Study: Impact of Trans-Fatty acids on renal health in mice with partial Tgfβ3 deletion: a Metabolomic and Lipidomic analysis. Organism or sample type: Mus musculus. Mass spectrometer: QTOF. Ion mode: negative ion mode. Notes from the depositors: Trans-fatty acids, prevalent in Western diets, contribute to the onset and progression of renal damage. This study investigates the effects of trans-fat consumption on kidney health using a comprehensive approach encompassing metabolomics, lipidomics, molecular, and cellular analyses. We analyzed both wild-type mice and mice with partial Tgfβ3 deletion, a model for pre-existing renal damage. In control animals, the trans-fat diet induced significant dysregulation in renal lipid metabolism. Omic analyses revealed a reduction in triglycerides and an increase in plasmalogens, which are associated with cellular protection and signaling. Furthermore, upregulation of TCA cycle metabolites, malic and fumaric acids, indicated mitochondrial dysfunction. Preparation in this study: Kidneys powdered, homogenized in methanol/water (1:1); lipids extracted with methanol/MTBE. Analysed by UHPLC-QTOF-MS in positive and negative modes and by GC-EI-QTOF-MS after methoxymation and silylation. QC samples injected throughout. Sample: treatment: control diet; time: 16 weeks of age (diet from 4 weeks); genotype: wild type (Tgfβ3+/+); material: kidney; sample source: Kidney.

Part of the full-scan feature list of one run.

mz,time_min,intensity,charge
255.943,9.01,1.3e3,-
258.918,9.01,1.1e3,-
239.018,9.01,9.7e2,-
363.928,9.01,9.6e2,-
816.538,9.03,3.0e3,-
221.975,9.04,1.4e3,-
183.923,9.04,9.4e2,-
282.011,9.06,2.1e3,-
900.565,9.08,1.1e3,1
238.980,9.09,1.0e3,-
818.550,9.13,3.1e3,1
862.579,9.13,1.7e3,1
752.487,9.13,1.4e3,-
860.563,9.14,2.3e3,1
449.972,9.14,2.0e3,-
301.932,9.14,1.7e3,-
300.937,9.14,9.4e2,-
100.953,9.16,1.4e3,-
534.021,9.19,2.2e3,-
164.932,9.19,1.0e3,-
253.999,9.19,9.3e2,-
248.962,9.21,1.1e3,-
292.981,9.21,1.1e3,-
377.949,9.21,1.1e3,-
295.993,9.23,2.1e3,-
239.905,9.23,2.1e3,-
864.538,9.23,1.0e3,1
256.934,9.24,1.5e3,-
597.012,9.24,1.0e3,-
371.005,9.24,1.0e3,-
804.520,9.26,9.8e2,-
840.536,9.28,1.2e3,-
430.047,9.29,1.4e3,-
598.009,9.29,1.2e3,-
800.127,9.29,1.1e3,1
948.990,9.31,2.2e3,2
792.493,9.31,1.4e3,1
746.046,9.31,1.4e3,-
754.503,9.33,1.9e3,1
866.552,9.33,1.7e3,-
99.945,9.34,9.9e2,-
815.099,9.34,9.6e2,-
394.891,9.38,1.2e3,-
995.939,9.39,2.0e3,-
548.187,9.39,1.4e3,-
554.223,9.39,1.0e3,-
974.931,9.39,9.3e2,-
235.926,9.41,2.9e3,-
887.671,9.41,2.4e3,1
560.215,9.41,1.9e3,1
546.189,9.41,1.6e3,-
495.324,9.41,1.1e3,-
611.320,9.41,1.1e3,-
564.252,9.43,1.4e3,-
327.185,9.43,1.2e3,-
677.208,9.43,1.2e3,-
528.238,9.43,1.0e3,-
667.180,9.43,1.0e3,-
330.977,9.44,1.5e3,-
552.268,9.44,1.4e3,-
529.238,9.44,1.3e3,-
530.239,9.44,9.7e2,-
531.238,9.48,1.5e3,-
895.946,9.48,1.1e3,-
150.963,9.48,1.1e3,-
930.941,9.53,3.0e3,-
304.913,9.53,2.5e3,-
336.862,9.53,1.0e3,-
740.487,9.58,2.6e3,1
755.078,9.59,2.9e3,-
420.845,9.59,1.9e3,-
299.026,9.59,1.4e3,-
248.965,9.59,1.0e3,-
226.967,9.61,1.0e3,-
812.536,9.63,9.9e2,-
757.076,9.64,1.1e3,-
132.906,9.64,9.5e2,-
920.595,9.66,1.5e3,1
281.966,9.68,1.5e3,-
815.105,9.69,9.5e2,-
735.505,9.71,1.0e3,-
164.929,9.73,1.6e3,-
695.509,9.74,1.3e3,-
292.986,9.74,9.5e2,-
744.048,9.76,1.7e3,-
100.953,9.76,1.5e3,-
180.916,9.78,1.7e3,-
202.930,9.78,9.6e2,-
414.005,9.81,1.0e3,-
693.495,9.83,1.4e3,-
899.531,9.83,9.9e2,-
725.122,9.84,1.5e3,-
742.502,9.86,2.4e3,1
828.539,9.86,1.1e3,-
218.885,9.88,9.6e2,-
831.558,9.89,1.5e3,-
917.541,9.89,1.1e3,-
327.961,9.91,9.4e2,-
842.542,9.93,2.1e3,1
651.104,9.96,1.6e3,-
284.987,9.99,1.4e3,-
248.964,9.99,1.1e3,-
239.905,10.01,1.5e3,-
430.048,10.03,1.1e3,-
830.555,10.04,2.9e3,-
256.012,10.06,9.3e2,-
221.968,10.08,1.3e3,-
577.086,10.09,1.6e3,1
236.948,10.11,1.0e3,-
549.338,10.13,1.8e3,1
558.233,10.13,1.3e3,-
225.005,10.13,1.2e3,-
218.885,10.13,9.5e2,-
568.262,10.14,1.2e3,-
560.232,10.16,9.9e2,-
900.593,10.16,9.3e2,-
248.963,10.19,1.3e3,-
283.008,10.23,1.3e3,-
258.916,10.26,1.3e3,-
561.338,10.28,1.0e3,-
580.262,10.29,1.1e3,-
336.865,10.36,1.0e3,-
391.902,10.39,1.0e3,-
738.510,10.43,9.6e2,1
256.953,10.44,1.6e3,-
801.135,10.44,1.4e3,-
236.968,10.44,1.1e3,-
850.557,10.46,1.0e3,1
331.028,10.48,9.5e2,-
456.008,10.49,1.1e3,-
431.004,10.49,1.0e3,-
99.945,10.49,1.0e3,-
804.070,10.49,9.7e2,-
284.984,10.54,1.1e3,-
307.969,10.56,1.0e3,-
311.961,10.56,1.0e3,-
183.923,10.58,1.0e3,-
794.510,10.59,1.9e3,1
221.976,10.59,1.3e3,-
756.518,10.59,1.0e3,-
218.885,10.61,1.1e3,-
282.011,10.63,2.2e3,-
211.021,10.64,1.1e3,-
752.487,10.68,1.4e3,-
804.546,10.69,1.0e3,-
786.500,10.71,9.9e2,-
800.136,10.76,1.6e3,-
742.502,10.78,2.9e3,1
430.047,10.78,1.2e3,-
150.009,10.78,9.3e2,-
868.569,10.79,2.0e3,-
719.533,10.79,1.3e3,-
758.533,10.79,1.0e3,-
236.951,10.83,1.2e3,-
369.012,10.83,1.0e3,-
869.574,10.84,1.3e3,1
810.527,10.84,9.3e2,-
460.002,10.86,2.8e3,-
181.926,10.86,2.4e3,-
799.140,10.86,1.8e3,-
742.541,10.86,1.1e3,-
819.067,10.88,1.6e3,-
876.604,10.88,1.4e3,1
845.573,10.88,9.8e2,-
357.027,10.89,2.3e3,-
840.536,10.89,9.5e2,-
824.513,10.93,1.1e3,1
221.975,10.94,1.6e3,-
289.907,10.94,1.0e3,-
800.531,10.94,1.0e3,-
821.064,10.96,1.1e3,-
448.976,10.98,1.8e3,-
255.943,10.98,1.5e3,-
221.969,10.98,1.4e3,-
804.538,10.98,1.4e3,-
99.945,10.98,9.3e2,-
244.972,10.99,1.3e3,-
131.897,10.99,1.0e3,-
180.917,11.01,1.8e3,-
504.066,11.01,9.4e2,-
403.048,11.03,1.3e3,-
225.004,11.03,1.2e3,-
177.957,11.03,9.8e2,-
327.034,11.04,1.0e3,-
822.062,11.04,9.4e2,-
430.007,11.09,2.1e3,-
846.583,11.09,1.5e3,-
886.581,11.11,1.5e3,-
336.861,11.11,1.1e3,-
806.534,11.11,1.0e3,-
818.067,11.13,2.2e3,-
1068.668,11.13,1.8e3,1
846.499,11.13,1.0e3,-
456.008,11.13,9.8e2,-
796.513,11.14,1.8e3,-
281.966,11.14,1.3e3,-
292.981,11.14,9.5e2,-
503.067,11.16,2.2e3,-
237.020,11.18,1.4e3,-
467.917,11.18,1.2e3,-
